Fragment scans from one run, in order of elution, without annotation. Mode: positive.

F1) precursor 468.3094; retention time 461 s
89.0615 11
111.1169 10
112.9926 14
165.1290 12
173.0200 10
195.2094 10
213.1641 10
215.9259 12
243.1326 10
264.9151 15
268.1485 15
291.2365 14
296.2961 22
299.2414 12
300.0644 19
326.7029 15
327.2932 100
328.2945 31
331.2230 11
407.2549 11
423.2847 12
432.2652 10
447.2628 17
448.7554 10
450.3058 36
452.2703 10
465.2934 17
466.3306 65

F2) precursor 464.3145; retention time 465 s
81.0687 17
84.0871 18
102.0913 12
125.0588 12
167.1481 12
185.0969 15
209.0653 19
213.0447 15
220.0842 17
226.8399 15
269.1526 14
277.2242 20
292.2557 16
292.2986 84
293.3069 51
310.3015 15
323.2041 12
331.6679 18
347.1627 15
347.2234 12
355.2145 14
398.8543 13
401.2645 16
422.2475 13
428.3185 19
442.7511 13
446.3053 47
464.3174 100

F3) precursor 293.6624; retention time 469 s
81.0732 27
95.0842 23
98.9722 24
104.1055 66
118.9211 23
131.0030 28
136.0068 45
147.1180 45
149.9964 31
155.1388 25
158.1067 36
161.0963 28
167.0469 41
172.9511 25
184.0723 100
193.0857 24
210.9683 24
211.0314 28
225.0214 29
237.1464 31
240.1021 66
250.1371 28
255.1158 28
267.1599 31
273.1611 26
275.2310 28
280.1284 43
290.9144 24

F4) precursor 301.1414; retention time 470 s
81.0685 4
86.0959 3
121.0660 4
121.0973 4
129.0691 3
147.1182 3
149.0997 3
151.1085 3
153.0060 4
173.0995 3
175.1435 3
180.9540 3
185.0763 3
203.1906 3
211.0846 4
223.1012 3
238.1923 3
245.0774 6
271.0840 3
271.1218 3
284.0199 3
285.2196 3
289.1518 4
294.2649 3
297.0646 3
299.1443 3
299.1910 4
301.1424 100

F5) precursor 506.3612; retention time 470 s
82.9562 6
86.0995 10
87.0985 8
104.1059 69
124.9667 5
124.9994 45
130.0530 4
133.0858 5
181.0267 13
184.0737 89
187.9983 5
228.9569 7
240.0994 9
250.9789 4
263.1614 5
317.6610 5
327.2895 8
333.1531 5
355.2837 7
417.0567 6
428.6687 8
449.3045 5
455.9072 5
477.0665 7
492.3479 9
503.3426 9
503.3637 9
506.3631 100

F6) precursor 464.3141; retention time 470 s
83.0863 9
143.0821 9
155.0084 8
156.0762 16
273.1835 11
274.1151 14
292.3016 86
293.3018 10
296.2069 11
301.2200 13
303.2334 21
310.3085 15
311.2053 11
331.2639 10
332.1250 9
358.2437 9
365.7661 10
380.2737 10
384.9970 9
397.1375 9
412.3284 9
415.1992 10
421.2417 10
427.3262 11
442.5273 15
447.3110 9
449.3257 9
464.3099 100

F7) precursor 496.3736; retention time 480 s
83.0867 7
86.0901 9
95.0867 10
99.1146 5
104.1060 55
105.1093 10
111.1196 5
124.9995 31
152.9562 5
166.0624 5
171.1142 6
181.0253 14
184.0723 92
203.0369 7
218.1737 6
231.1010 5
240.0977 5
341.2562 5
363.2040 5
363.2993 5
367.1787 6
442.7828 5
464.2117 6
475.2971 6
493.3139 24
494.2957 8
494.3594 100
496.3723 92

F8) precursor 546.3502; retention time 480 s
83.0866 4
85.1029 8
86.0912 3
87.0991 4
104.1084 18
121.1058 4
127.1158 4
146.9808 50
147.9854 7
162.9389 3
184.0719 20
308.2292 4
321.1676 6
341.3083 44
342.3095 17
362.3729 5
373.6925 4
475.5526 4
477.2535 5
485.2600 9
487.2805 26
488.2843 5
526.9922 9
543.3491 13
543.8414 12
544.3495 11
544.4363 6
546.3541 100

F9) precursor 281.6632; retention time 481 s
85.0268 6
86.0942 15
99.0698 7
107.0849 12
118.0627 6
118.9173 9
125.0000 45
126.0038 6
131.0010 10
137.1299 7
149.0156 8
154.9462 10
162.9507 13
168.9892 8
179.1007 7
181.0262 11
184.0735 90
185.0758 12
203.1756 6
210.9703 7
223.2123 7
240.1018 100
241.0960 15
244.9792 7
245.2199 8
247.2428 7
250.1921 11
280.1593 6

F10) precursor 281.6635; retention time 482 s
86.9734 17
96.0870 17
104.1058 23
107.0921 16
112.9902 47
118.9212 30
124.9964 39
131.0036 16
135.9183 12
139.0352 14
151.0852 11
154.9414 13
159.1200 15
162.9442 39
172.9125 13
180.9580 17
181.0231 11
181.0602 14
181.1620 10
184.0720 91
192.9575 24
202.8462 10
236.9946 11
240.0997 100
245.1528 12
258.0421 10
270.3113 16
272.1683 13

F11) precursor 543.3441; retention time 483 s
86.0950 32
95.0864 6
104.1053 8
137.1336 4
146.9807 91
162.9478 6
164.9865 7
181.0251 5
184.0120 4
184.0719 18
231.0619 5
242.9107 4
250.9143 4
268.0453 4
285.2791 5
321.1628 4
337.9265 4
341.3046 100
342.3107 25
343.3172 4
453.9491 5
455.2886 7
487.2791 71
488.2822 10
498.4913 6
498.9985 5
507.4985 12
543.3463 59

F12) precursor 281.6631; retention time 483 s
83.0867 16
86.0943 41
97.0989 12
97.9904 19
105.1075 16
118.9205 29
124.9999 25
130.9994 11
135.1178 12
135.9202 16
144.0896 17
151.0443 14
180.9576 22
181.1570 13
184.0735 100
186.0739 13
188.9645 15
192.9629 17
210.1079 12
210.9704 12
236.1939 14
236.9876 20
239.2260 24
240.0355 11
240.1028 98
241.1050 11
261.1414 16
268.1800 11

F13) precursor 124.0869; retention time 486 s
84.9604 13
124.0869 100

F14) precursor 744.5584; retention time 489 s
104.1072 4
123.1217 5
124.9999 6
168.0575 4
183.8013 3
184.0734 100
184.9262 3
185.0873 4
190.9702 3
191.1135 4
235.9650 3
280.0440 3
293.1009 3
336.0148 3
403.9718 3
407.1808 4
416.7655 3
479.2151 3
505.2314 3
527.3213 4
538.1873 3
616.3321 3
637.6421 3
659.6774 3
666.4578 3
686.3531 3
742.5602 4
744.5620 18

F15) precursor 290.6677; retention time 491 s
124.9983 34
136.9302 100
142.1674 27
155.0203 41
162.9460 34
166.0649 45
167.0385 44
168.0243 18
184.0767 37
192.9586 35
195.0564 21
208.0022 48
216.9569 34
227.0153 44
228.9745 14
229.1664 32
235.1934 26
236.9843 26
237.9984 48
240.1024 24
256.0087 66

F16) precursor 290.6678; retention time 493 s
86.0972 100
104.1043 91
112.9914 83
121.0230 56
122.0185 50
136.9306 45
140.0204 42
148.0383 42
149.0116 44
160.0562 50
162.9460 99
167.0481 46
168.0344 65
179.1756 36
184.0725 56
185.0729 41
192.9645 40
210.9658 41
214.9409 24
216.9791 32
236.9848 38
240.0962 46
246.9734 28
252.9602 41
255.9946 29
268.2599 24
272.9811 40
274.0197 42

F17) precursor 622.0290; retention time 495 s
104.1051 11
149.1375 3
164.9595 6
184.0747 23
229.9232 5
231.9362 4
245.9380 5
254.9229 3
256.0302 4
267.9410 9
272.8565 3
309.9519 4
311.9504 5
342.3124 3
348.1549 3
373.9841 3
391.9884 4
393.9659 7
408.6902 4
455.9810 4
477.9909 7
497.3101 5
527.2267 3
540.0061 9
558.0160 4
602.0330 4
619.3458 4
622.0300 100

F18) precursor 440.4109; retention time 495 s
135.1147 17
140.0704 17
145.1002 13
151.1519 14
179.1335 12
189.0065 12
189.1595 13
192.1815 12
221.2312 13
231.2165 14
275.2008 15
283.2697 31
293.2470 17
294.1064 12
296.1209 14
311.1433 12
340.3264 21
341.3139 14
387.3245 100
388.3307 12
402.3061 13
403.3139 17
405.3460 84
406.3381 25
407.3441 12
423.3576 13
429.3122 15
440.4156 97

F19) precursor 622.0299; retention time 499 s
126.0222 3
174.8837 3
227.9284 6
229.9156 2
243.9444 4
245.9407 6
254.9258 3
263.9561 2
287.1434 2
287.9502 3
291.9466 2
298.0691 2
309.9698 3
311.9404 3
314.9545 3
339.2281 2
347.2682 2
393.9727 3
417.2075 2
475.9964 3
524.1497 3
540.0069 11
541.0047 3
543.2786 3
557.4152 2
558.0201 5
576.6509 3
622.0324 100

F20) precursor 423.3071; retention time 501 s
97.9912 17
104.1114 20
110.0760 16
133.0452 17
140.0708 15
154.9355 19
168.0663 15
231.0682 16
291.1510 23
305.2151 15
314.0937 22
317.1744 15
321.2197 16
322.2130 19
331.2106 15
339.2176 42
341.1812 15
344.1915 16
357.2431 16
361.2028 16
367.1920 28
368.1943 33
368.2487 16
371.2861 18
371.7488 17
374.2615 16
398.7130 16
423.3075 100

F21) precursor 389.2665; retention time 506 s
111.0719 4
116.0693 4
160.9934 3
171.1072 6
202.1318 4
207.0233 4
217.1797 5
227.1859 5
231.1103 4
241.0083 5
251.1649 3
264.2631 5
271.1707 5
273.2581 6
290.2159 3
297.2497 6
317.1965 3
329.2829 4
333.1037 4
343.2657 6
353.2560 6
372.2671 5
373.2780 6
387.1880 5
387.2484 5
387.2838 10
387.3182 6
389.2623 100

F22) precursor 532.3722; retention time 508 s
86.0969 14
104.1061 57
105.1114 8
132.9991 7
184.0772 8
209.9883 8
222.1582 9
246.9079 8
289.1833 8
291.2388 8
305.1531 7
307.1557 9
308.1882 9
339.2135 8
373.1610 10
377.7384 15
417.3288 8
455.1410 8
473.2961 56
474.3045 33
478.3136 10
489.3034 7
498.9670 7
515.3903 14
529.3165 13
530.2385 8
530.3556 51
532.3777 100

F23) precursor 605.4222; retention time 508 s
121.0999 8
184.0681 11
217.1875 9
255.2153 9
274.0880 8
284.1167 10
287.2809 9
291.1583 11
316.8554 8
332.1632 9
333.1994 8
339.2204 9
339.3996 12
339.6894 9
340.2200 8
344.1939 12
380.7953 9
393.2623 10
403.1726 8
423.2419 9
433.2603 8
487.2714 10
505.2788 8
560.2068 8
565.2745 8
577.5214 10
588.5217 9
605.4220 100

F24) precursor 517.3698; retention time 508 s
95.0832 2
104.1081 5
125.0029 3
133.1086 2
140.0676 4
179.0671 2
184.0714 4
188.1513 2
236.1578 3
277.1300 3
277.2130 2
295.1967 4
296.2684 3
354.6556 2
355.9427 2
359.2435 2
369.2000 2
378.1606 2
410.7838 3
413.3104 2
479.2027 3
481.2981 3
498.5085 3
510.3897 3
514.3605 5
515.2487 4
515.3416 3
517.3685 100

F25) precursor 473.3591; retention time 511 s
83.0891 42
109.1015 45
119.0854 93
120.0897 49
123.1173 55
131.0005 43
131.0885 67
135.0843 65
155.0805 44
183.1171 47
184.0686 53
187.1135 69
199.1108 50
260.0879 43
268.2124 45
269.1566 44
281.2341 48
315.1461 62
323.2591 48
325.0530 45
327.2762 42
357.1508 61
377.2636 53
378.2701 74
392.2667 66
401.2589 45
435.2412 65
455.3498 100

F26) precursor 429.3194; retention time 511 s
85.0270 14
119.0165 9
120.0893 8
123.1139 7
141.0246 7
180.9610 7
184.0710 7
185.0099 7
189.0024 7
189.1632 9
263.2371 7
272.9861 7
311.3039 9
356.2011 7
368.2491 8
374.1896 10
381.3373 8
385.7712 7
389.1932 8
400.2716 9
408.7938 7
409.2692 14
409.7532 7
411.3253 7
412.8164 11
413.3427 9
427.3195 9
429.3177 100

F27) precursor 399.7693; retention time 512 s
81.0683 15
86.0979 53
95.0852 14
111.1157 19
125.0901 12
136.9308 14
146.0046 15
151.0189 15
163.0141 19
184.0766 11
200.1501 12
225.0663 14
262.2591 19
292.6896 14
303.1579 16
313.3533 12
317.8920 12
321.2156 27
325.1555 16
331.2099 23
339.2145 100
340.2170 25
353.2973 12
357.2325 25
371.2672 15
372.1316 11
397.7545 26
399.7647 12

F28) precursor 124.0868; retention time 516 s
123.0858 14
124.0319 5
124.0854 100

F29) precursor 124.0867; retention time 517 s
84.9612 7
124.0865 100

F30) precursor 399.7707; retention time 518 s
80.9477 23
82.9435 23
95.0771 23
158.0374 19
159.0022 20
180.9598 21
185.0587 29
266.0889 23
300.1409 21
305.0526 32
313.2067 57
314.2090 20
319.1924 21
321.2125 52
321.2802 20
322.2327 24
332.9508 23
335.1882 27
336.9106 24
337.2083 38
339.2228 100
340.2193 54
347.1555 24
352.0770 24
356.2711 20
357.2310 49
363.2103 21
399.7711 20

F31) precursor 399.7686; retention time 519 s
81.0680 36
83.0889 27
86.0968 22
129.9417 23
163.0380 23
164.1166 26
170.9923 27
175.0860 20
175.1472 21
184.0737 82
224.1444 35
237.0493 23
281.1495 23
292.8753 21
295.1903 23
305.8262 27
313.2044 26
336.1890 21
339.2164 100
348.2476 30
357.2302 45
360.2408 35
364.4409 30
379.7419 22
380.2596 23
381.2603 32
391.2589 24
397.2703 31

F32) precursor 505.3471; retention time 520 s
109.1001 11
133.1042 7
135.1147 9
150.0875 7
157.0651 9
159.1196 11
189.1273 9
237.2398 8
243.1266 8
245.1520 15
269.2426 7
283.1913 31
305.1888 7
337.2011 7
359.2601 8
367.1744 8
387.3310 8
419.3324 10
425.2854 11
429.2111 7
444.3275 8
472.8107 8
473.3603 7
487.2310 7
489.3419 10
494.2467 9
503.3387 36
505.3508 100

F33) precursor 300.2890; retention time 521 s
84.0932 15
123.0724 14
128.9500 15
136.1040 16
141.1304 8
150.1363 12
151.1010 15
156.0915 7
158.9951 8
167.1427 14
171.1140 12
177.1633 12
193.1557 12
199.1808 13
241.1925 12
245.1040 13
257.0832 10
257.2561 14
259.9134 8
263.2433 8
266.2896 6
267.1317 16
277.0652 7
277.1274 9
280.2375 12
283.2313 11
283.2631 6
300.2916 100

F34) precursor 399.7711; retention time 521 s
121.1024 16
125.0012 24
140.9789 18
166.0516 21
175.9144 16
181.0341 18
187.1511 19
202.1116 19
263.1743 21
283.2812 16
305.2555 18
309.2114 16
315.1831 21
321.2141 40
331.2180 33
339.2250 100
340.2255 18
357.2293 69
358.2340 25
373.2234 17
377.9977 17
379.2027 16
379.7422 24
383.2838 23
383.3221 28
391.2040 17
397.0124 16
399.7688 27

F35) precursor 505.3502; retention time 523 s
104.1015 15
133.1051 24
140.0633 13
207.1426 13
213.0454 13
244.9990 15
247.1011 16
263.2109 18
275.1981 13
282.1477 17
285.2523 13
295.2406 14
333.1698 14
333.2520 17
339.2277 28
347.2990 16
371.2943 14
399.7681 16
404.1495 17
437.2166 16
448.3560 17
461.9958 14
465.2106 16
478.3184 19
489.3711 23
502.3136 15
503.3338 38
505.3484 100

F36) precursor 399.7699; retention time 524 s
81.0682 32
128.1157 17
128.9852 12
151.1441 16
153.0232 13
162.9527 15
184.0763 38
185.8999 13
213.0285 12
225.1551 16
241.1162 12
253.2844 18
271.8438 11
296.1983 12
315.1542 13
318.2847 14
321.2072 38
322.2126 15
331.1850 12
331.2230 22
339.2204 100
340.2240 32
357.2308 27
358.2389 17
359.2211 12
372.2762 11
383.3108 22
385.3103 15

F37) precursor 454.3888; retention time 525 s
83.0846 6
85.0274 25
97.0990 6
121.1039 7
174.0737 8
179.1401 7
188.0022 7
219.2064 10
230.1668 8
231.0949 12
232.1011 6
255.1748 7
280.1277 8
297.2171 8
306.2071 6
312.2278 6
321.2453 9
378.7224 6
390.2467 7
392.3700 9
399.3288 8
417.3394 12
418.3398 9
419.3263 9
419.3539 18
424.7916 10
439.3575 6
454.3918 100

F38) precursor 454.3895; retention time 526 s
85.0300 15
109.1026 6
133.0898 5
151.0745 5
161.0924 4
167.1830 4
175.0754 6
191.0035 4
228.1349 4
232.1302 4
264.2488 5
272.2074 5
283.2670 4
338.1824 5
339.1932 4
340.2454 4
367.1930 5
387.1354 4
390.3563 4
401.2722 3
401.3357 3
403.3365 4
404.0991 4
406.3523 3
407.3585 4
410.9391 4
422.7650 4
454.3922 100

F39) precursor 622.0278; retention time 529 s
123.9991 3
126.0089 3
135.1208 4
144.0624 3
184.0746 7
187.0830 2
190.9286 2
206.0261 3
209.1152 3
227.9290 7
247.9060 3
269.9356 3
270.9727 2
287.9434 2
289.9405 3
290.9303 3
299.1379 4
309.9465 4
323.9762 3
331.9513 4
393.9651 4
412.1387 3
502.3281 3
540.0071 6
606.3835 4
619.4404 10
620.4180 3
622.0287 100

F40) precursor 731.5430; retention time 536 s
124.9991 5
184.0737 85
377.2680 100
378.2706 25
379.2754 3
728.4747 2
729.5833 12

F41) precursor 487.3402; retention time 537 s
91.0555 5
99.0473 6
117.0682 5
157.0061 5
159.1279 5
239.1727 6
249.1617 5
260.2290 5
269.1901 6
277.2143 6
299.2561 7
300.2492 5
310.9099 5
317.2743 5
321.2089 6
341.2469 16
347.2924 5
349.2315 6
393.2293 5
413.3417 8
417.3852 5
431.3362 10
445.2699 7
449.3675 6
451.7428 7
473.3608 14
485.3234 44
487.3453 100

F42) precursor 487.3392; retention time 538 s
120.0875 5
123.1168 9
161.1352 8
175.1094 6
185.1113 5
199.1417 6
203.1013 6
203.1767 5
233.0247 6
261.1003 5
287.2187 5
297.1335 5
301.2124 5
326.2308 6
339.2230 7
361.2107 5
367.1900 10
377.2629 6
397.2643 5
421.3502 5
449.3676 5
453.3423 7
467.3775 8
471.3441 6
473.3726 8
483.7464 6
485.3292 24
487.3432 100

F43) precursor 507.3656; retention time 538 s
123.0823 7
125.0195 7
141.0012 9
205.1924 7
259.1417 6
263.2554 6
264.2733 6
266.2107 7
271.2115 6
297.1412 6
339.2441 9
341.2547 8
343.2643 7
348.2580 7
371.2639 10
390.3082 6
395.2980 6
414.0521 8
446.2350 7
463.3915 7
469.2891 6
472.3088 7
473.3699 7
482.2940 8
489.9236 6
490.3493 9
505.3537 39
507.3627 100

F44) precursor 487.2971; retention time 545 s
109.1011 3
119.0833 2
183.0784 2
263.0453 41
264.0511 10
277.2206 3
299.2634 4
319.1098 45
320.1136 10
375.1246 3
375.1734 100
376.1745 28
377.1785 3
393.1829 2
421.3674 2
431.2364 96
431.3604 3
432.2399 23
433.2469 2
449.2484 5
449.3690 3
467.3797 7
471.3524 3
485.1873 2
485.3296 5
487.2996 79

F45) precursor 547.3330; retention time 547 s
104.1051 4
124.9996 4
165.0671 3
183.0809 4
184.0740 4
263.0469 29
264.0503 7
319.1098 32
320.1133 7
375.1082 3
375.1736 100
376.1738 19
377.1730 2
393.2022 2
410.7663 2
431.2379 29
432.2362 3
478.3317 2
487.2993 84
488.3034 30
489.2776 2
489.3073 4
509.2824 9
510.2765 3
523.3310 3
544.3364 2

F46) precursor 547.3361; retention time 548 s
86.0947 3
104.1065 8
165.0715 3
184.0739 31
185.0727 4
221.2356 3
263.0466 36
264.0517 12
265.0509 3
319.1090 40
320.1110 5
339.2203 4
375.1725 100
376.1726 28
377.1760 9
393.1808 4
394.1839 3
431.2325 37
432.2379 13
487.2999 79
488.3010 28
489.3210 6
505.3015 4
509.2831 25
510.2872 5
513.3674 3
515.3776 4
534.3833 4

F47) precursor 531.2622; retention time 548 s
119.0864 13
147.0800 8
153.0916 8
157.1182 8
197.1585 12
204.1858 7
213.1701 7
222.1637 8
239.1619 7
255.2071 11
267.1170 7
319.1105 9
326.2196 10
341.2561 7
348.3052 7
361.2318 11
372.2900 10
376.3201 8
387.2549 9
390.2887 7
411.3069 7
431.2331 7
478.3353 8
487.2914 28
508.2819 9
529.3324 9
529.3729 7
531.2621 100

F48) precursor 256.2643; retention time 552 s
80.9481 5
88.0736 12
116.1054 6
118.8749 9
130.9994 7
149.9460 4
158.9822 19
167.0376 7
168.0227 6
168.9973 5
173.0248 6
175.9090 5
178.9787 8
190.0024 24
205.1207 6
210.0112 4
221.1505 3
222.1046 11
233.9057 7
234.1331 7
238.1003 6
256.2607 100

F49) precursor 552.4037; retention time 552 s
115.9649 18
117.9588 12
119.0899 15
123.0795 12
125.0017 24
179.0362 15
184.0720 100
185.0796 17
280.1771 12
284.2691 12
293.2062 18
340.3243 13
357.2284 14
377.3427 14
395.2740 12
423.2744 19
431.2453 15
501.4185 14
509.2839 81
510.2761 17
519.4073 13
528.2200 14
528.9844 27
536.3145 16
537.0070 18
537.4087 13
549.3809 22
550.3888 19

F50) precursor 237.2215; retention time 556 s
83.0844 11
85.1001 13
121.0909 4
123.0427 12
123.1172 15
124.1222 9
125.1054 5
140.0822 10
151.1457 13
172.9446 10
179.0340 5
192.0881 9
195.9693 21
219.2084 27
237.2242 100

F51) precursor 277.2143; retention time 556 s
92.0614 14
97.0646 12
135.9711 12
137.0598 14
137.0965 13
155.1466 17
158.9665 19
175.1443 16
177.1309 13
193.0603 15
207.0967 12
209.0798 12
211.1493 16
215.0912 9
217.9635 14
219.2165 7
223.1505 13
241.0729 10
241.1893 13
250.0099 9
275.2768 12
277.2108 100

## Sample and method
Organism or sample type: Homo sapiens
Acquired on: maXis 4G
Preparation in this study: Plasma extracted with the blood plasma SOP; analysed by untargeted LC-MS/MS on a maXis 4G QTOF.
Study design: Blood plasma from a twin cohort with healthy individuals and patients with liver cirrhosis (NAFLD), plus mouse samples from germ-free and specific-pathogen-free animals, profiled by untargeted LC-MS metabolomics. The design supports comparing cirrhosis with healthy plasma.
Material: blood plasma
Clinical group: liver cirrhosis
Project: Nobel twin study blood plasma
